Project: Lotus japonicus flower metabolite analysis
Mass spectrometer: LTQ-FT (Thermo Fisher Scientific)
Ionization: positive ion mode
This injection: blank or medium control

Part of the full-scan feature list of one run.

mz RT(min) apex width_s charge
272.192 28.12 3.7e4 3 -
256.175 28.12 1.8e4 8 -
416.286 28.13 1.3e4 6 -
207.159 28.13 8.7e3 8 -
239.149 28.13 8.2e3 17 -
345.233 28.15 2.5e4 3 -
240.181 28.15 1.6e4 5 -
372.260 28.18 5.9e4 3 -
217.105 28.20 7.8e3 6 -
250.208 28.21 5.7e4 3 -
252.217 28.21 2.9e4 5 -
349.183 28.23 2.0e4 3 -
249.206 28.23 4.8e4 6 -
327.201 28.23 7.0e3 8 -
249.206 28.27 4.5e4 5 -
267.236 28.27 1.3e4 14 -
329.235 28.29 2.3e4 3 -
283.175 28.30 5.2e4 3 -
345.230 28.30 2.3e4 3 -
217.105 28.32 8.1e3 7 -
285.211 28.34 5.5e4 3 -
253.220 28.34 6.9e3 5 -
261.131 28.35 1.1e4 7 -
284.207 28.37 7.2e4 14 -
271.188 28.37 3.5e4 8 -
252.217 28.37 2.8e4 6 -
207.159 28.37 9.3e3 5 -
224.186 28.38 1.7e4 13 -
301.203 28.40 3.7e4 4 -
267.236 28.42 1.3e4 12 -
239.149 28.42 8.6e3 8 -
249.206 28.43 4.7e4 8 -
207.159 28.43 1.3e4 6 -
388.255 28.45 6.9e4 3 1
229.141 28.45 3.8e3 5 -
349.183 28.46 8.9e3 9 -
240.180 28.48 1.9e4 7 -
283.175 28.48 7.5e3 4 -
272.190 28.49 4.3e4 3 -
240.180 28.53 2.0e4 3 -
305.155 28.54 7.0e4 3 -
301.203 28.55 3.5e4 3 -
217.104 28.56 6.5e3 6 -
249.206 28.57 4.2e4 3 -
252.217 28.57 3.1e4 7 -
300.202 28.59 4.9e4 9 -
349.183 28.62 6.8e3 14 -
253.220 28.62 5.9e3 9 -
305.157 28.63 6.9e4 3 -
249.206 28.64 4.6e4 5 1
328.228 28.64 2.9e3 5 -
252.217 28.67 2.7e4 4 -
217.105 28.67 8.5e3 8 -
295.267 28.70 5.6e4 8 -
249.206 28.70 5.3e4 5 -
240.181 28.71 1.8e4 4 -
224.186 28.71 1.6e4 8 -
272.191 28.71 5.1e3 8 -
329.236 28.73 2.4e4 3 -
253.221 28.74 1.6e4 17 -
345.233 28.76 2.3e4 3 -
239.149 28.76 7.5e3 4 -
249.206 28.78 5.1e4 6 1
240.180 28.79 2.1e4 9 -
300.202 28.82 4.2e4 12 -
283.175 28.84 9.7e3 38 -
229.141 28.86 1.0e4 10 -
224.186 28.87 3.1e4 5 -
207.159 28.90 1.7e4 4 -
271.188 28.93 3.7e4 11 -
249.206 28.95 5.0e4 12 -
224.186 28.95 3.2e4 5 -
373.263 28.96 4.4e3 5 -
261.131 28.98 1.1e4 20 -
305.158 28.99 4.3e4 2 -
300.202 29.00 3.9e4 8 -
240.181 29.00 1.8e4 8 -
229.141 29.01 8.9e3 9 -
327.201 29.04 7.0e3 17 -
373.262 29.09 9.1e3 5 -
240.180 29.09 2.5e4 4 -
345.231 29.09 7.6e3 22 -
252.217 29.12 5.0e4 8 -
256.175 29.12 1.3e4 15 -
224.185 29.17 1.2e4 3 -
253.220 29.18 7.3e3 6 -
349.183 29.18 4.5e3 5 -
250.208 29.21 3.5e4 3 -
271.188 29.22 2.1e4 6 -
229.141 29.22 4.1e3 4 -
329.236 29.24 2.9e4 8 -
207.159 29.25 9.8e3 5 -
249.206 29.26 4.3e4 8 -
253.220 29.28 4.0e4 3 -
252.217 29.29 6.8e4 5 -
322.295 29.29 8.1e3 4 -
460.312 29.31 9.8e3 8 -
295.267 29.31 4.8e4 23 -
356.191 29.31 1.0e4 4 -
373.262 29.32 1.3e4 11 -
400.218 29.32 9.3e3 8 -
284.203 29.32 8.1e3 5 -
305.157 29.34 1.9e4 4 -
416.285 29.36 2.7e4 22 -
249.206 29.40 3.9e4 3 -
329.236 29.40 1.8e4 29 -
266.232 29.42 3.9e4 4 -
328.229 29.43 6.1e3 7 -
224.185 29.43 3.6e3 4 -
432.280 29.45 8.4e3 18 -
239.149 29.45 7.0e3 11 -
372.254 29.45 3.5e3 7 -
250.210 29.46 3.7e4 3 -
322.295 29.47 5.1e3 7 -
224.186 29.50 9.6e3 5 -
207.159 29.51 9.1e3 7 -
327.201 29.53 2.8e3 5 -
328.229 29.55 5.2e3 5 -
252.217 29.56 4.5e4 3 -
240.181 29.56 3.0e4 5 -
249.206 29.58 4.6e4 10 -
239.149 29.58 7.3e3 8 -
345.233 29.61 2.0e4 6 -
373.263 29.62 8.0e3 15 -
240.181 29.62 3.1e4 8 -
284.203 29.62 7.1e3 7 -
349.183 29.64 1.4e4 3 -
253.221 29.65 3.4e4 3 -
249.206 29.66 4.4e4 3 -
266.229 29.66 5.2e3 8 -
328.228 29.67 4.6e3 4 -
285.210 29.70 6.1e4 3 -
266.233 29.70 6.5e4 12 -
249.206 29.70 4.6e4 5 -
207.159 29.70 1.1e4 8 -
284.203 29.70 6.6e3 6 -
460.312 29.70 5.4e3 13 -
345.231 29.72 4.8e3 9 -
294.260 29.73 1.5e4 6 -
217.105 29.75 4.4e3 10 -
224.186 29.78 1.4e4 8 -
349.183 29.78 4.4e3 6 -
249.206 29.80 5.0e4 7 -
266.233 29.81 6.3e4 4 -
229.143 29.84 4.3e4 4 -
392.288 29.89 4.3e3 7 -
460.312 29.90 4.5e3 8 -
240.180 29.91 2.6e4 5 -
261.131 29.91 1.3e4 25 -
239.149 29.91 8.5e3 8 -
207.159 29.92 8.4e3 3 -
285.210 29.94 4.9e4 3 -
266.232 29.94 7.1e4 4 -
252.217 29.94 3.7e4 9 -
224.186 29.95 1.5e4 6 -
305.155 29.97 6.9e4 3 -
253.222 29.97 3.0e4 3 -
217.105 29.99 7.3e3 8 -
388.255 30.00 4.7e4 4 -
266.232 30.00 7.0e4 3 1
328.233 30.00 6.0e4 9 -
249.206 30.03 4.9e4 10 -
300.202 30.03 3.4e4 42 -
285.212 30.05 5.2e4 3 -
250.210 30.06 5.1e4 3 -
253.219 30.06 2.1e4 2 -
305.156 30.09 6.8e4 3 -
271.188 30.10 2.9e4 3 -
240.181 30.10 2.7e4 9 -
224.186 30.10 1.3e4 6 -
345.233 30.11 1.9e4 3 -
217.105 30.14 4.9e3 5 -
329.235 30.17 2.7e4 3 -
253.220 30.21 4.8e3 4 -
266.232 30.24 7.3e4 7 -
207.159 30.27 1.0e4 5 -
252.217 30.28 3.2e4 6 -
224.186 30.28 1.3e4 13 -
250.209 30.30 4.7e4 3 -
283.175 30.30 9.1e3 56 -
239.149 30.30 6.9e3 5 -
349.183 30.30 5.5e3 15 -
294.260 30.32 1.3e4 17 -
266.232 30.33 7.3e4 5 -
239.149 30.35 9.7e3 4 -
349.181 30.38 2.1e4 2 -
345.230 30.39 2.5e4 4 -
271.188 30.44 3.0e4 5 -
256.175 30.44 1.8e4 61 -
301.205 30.44 6.5e3 9 -
249.206 30.46 5.5e4 8 -
207.159 30.46 9.9e3 4 -
229.141 30.46 8.0e3 6 -
217.104 30.46 5.2e3 7 -
239.149 30.47 7.6e3 9 -
305.159 30.50 5.0e4 3 -
207.159 30.50 9.7e3 7 -
267.236 30.52 1.4e4 10 -
224.186 30.52 1.2e4 7 -
285.209 30.53 5.1e4 3 -
